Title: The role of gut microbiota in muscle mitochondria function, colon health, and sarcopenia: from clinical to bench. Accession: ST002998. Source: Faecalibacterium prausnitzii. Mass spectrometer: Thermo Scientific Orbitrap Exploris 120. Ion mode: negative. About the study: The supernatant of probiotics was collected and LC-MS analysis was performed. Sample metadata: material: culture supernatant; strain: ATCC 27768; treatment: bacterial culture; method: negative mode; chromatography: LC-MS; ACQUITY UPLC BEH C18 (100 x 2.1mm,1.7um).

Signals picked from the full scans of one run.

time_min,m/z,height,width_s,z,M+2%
3.45,845.0,6.2e5,3,-,-
3.45,1014.5,5.3e5,3,-,-
3.45,70.5,4.8e5,3,-,-
3.45,727.5,4.3e5,5,-,-
3.45,96.8,3.1e5,5,-,-
3.45,861.0,3.0e5,6,-,-
3.46,1009.0,1.1e6,4,-,-
3.46,739.5,6.6e5,4,-,-
3.46,1026.0,5.9e5,3,-,-
3.46,768.5,5.9e5,4,-,-
3.46,1020.1,5.8e5,5,-,-
3.46,780.5,4.7e5,4,-,-
3.46,949.6,3.1e5,3,-,-
3.47,505.1,2.7e6,3,-,-
3.47,587.1,2.6e6,2,-,-
3.47,423.1,2.3e6,3,-,-
3.47,341.1,1.7e6,5,-,-
3.47,669.1,1.6e6,3,-,-
3.47,856.1,1.3e6,3,1,-
3.47,751.2,1.2e6,3,1,-
3.47,938.1,7.9e5,3,-,-
3.47,1102.1,5.0e5,3,-,-
3.47,862.5,4.7e5,3,-,-
3.48,298.1,1.9e6,3,-,-
3.48,386.7,1.1e6,2,-,-
3.48,183.0,9.9e5,4,-,-
3.48,222.0,8.0e5,3,-,-
3.48,403.1,4.5e5,2,-,-
3.48,1091.1,3.4e5,3,-,-
3.48,573.3,2.6e5,3,-,-
3.49,392.1,1.1e6,2,-,-
3.49,569.3,1.0e6,5,-,-
3.49,542.2,8.7e5,3,-,-
3.49,357.1,7.7e5,2,-,-
3.49,459.2,6.7e5,2,-,-
3.49,550.1,4.1e5,2,-,-
3.49,564.2,3.6e5,4,-,-
3.50,99.0,2.6e6,5,-,-
3.50,399.2,1.2e6,3,-,-
3.50,250.1,6.3e5,4,-,-
3.50,324.1,2.1e5,3,-,-
3.51,242.1,1.6e6,3,-,-
3.51,228.1,1.2e6,4,-,-
3.51,269.1,7.9e5,5,-,-
3.51,210.1,5.9e5,4,-,-
3.51,378.1,5.0e5,3,-,-
3.51,158.0,4.7e5,5,-,-
3.51,149.0,3.2e5,3,-,-
3.51,72.0,2.7e5,4,-,-
3.51,756.3,2.7e5,3,-,-
3.51,146.0,2.6e5,14,-,-
3.52,688.3,2.4e6,3,1,-
3.52,369.2,2.4e6,3,-,-
3.52,363.1,1.7e6,4,-,-
3.52,452.7,1.3e6,2,-,-
3.52,528.3,9.9e5,3,-,-
3.52,534.3,8.9e5,3,-,-
3.52,705.3,7.4e5,3,1,-
3.52,445.1,6.5e5,3,-,-
3.52,337.1,5.5e5,4,-,-
3.52,636.4,4.9e5,5,-,-
3.52,430.2,4.6e5,3,-,-
3.52,287.1,4.4e5,10,-,-
3.52,710.3,3.5e5,3,-,-
3.52,657.3,3.3e5,5,-,-
3.52,570.3,3.3e5,4,-,-
3.52,220.1,3.1e5,7,-,-
3.52,745.3,2.8e5,3,-,-
3.52,185.1,2.7e5,7,-,-
3.52,555.2,2.7e5,4,-,-
3.52,326.1,2.5e5,3,-,-
3.52,440.2,2.5e5,3,-,-
3.52,297.1,2.4e5,5,-,-
3.52,527.2,2.4e5,4,-,-
3.52,438.2,1.6e5,3,-,-
3.54,272.2,2.5e6,3,-,-
3.54,351.1,1.6e6,5,1,-
3.54,422.2,1.3e6,4,-,-
3.54,523.2,1.3e6,3,-,-
3.54,605.3,1.1e6,3,1,-
3.54,1028.5,9.9e5,3,1,-
3.54,332.7,9.2e5,3,-,-
3.54,538.8,5.8e5,10,-,-
3.54,624.3,5.7e5,5,1,-
3.54,338.1,4.7e5,3,-,-
3.54,660.3,4.0e5,5,-,-
3.54,770.4,4.0e5,3,1,-
3.54,513.8,3.0e5,4,-,-
3.54,539.3,2.8e5,10,-,-
3.54,391.2,2.5e5,4,-,-
3.54,336.1,2.1e5,5,-,-
3.54,520.2,1.9e5,6,-,-
3.54,323.1,1.8e5,3,-,-
3.55,457.2,1.3e6,7,-,-
3.55,273.1,9.4e5,6,-,-
3.55,417.2,7.2e5,3,-,-
3.55,314.1,5.7e5,5,-,-
3.55,184.1,5.6e5,3,-,-
3.55,415.2,5.2e5,5,-,-
3.55,655.3,4.4e5,3,-,-
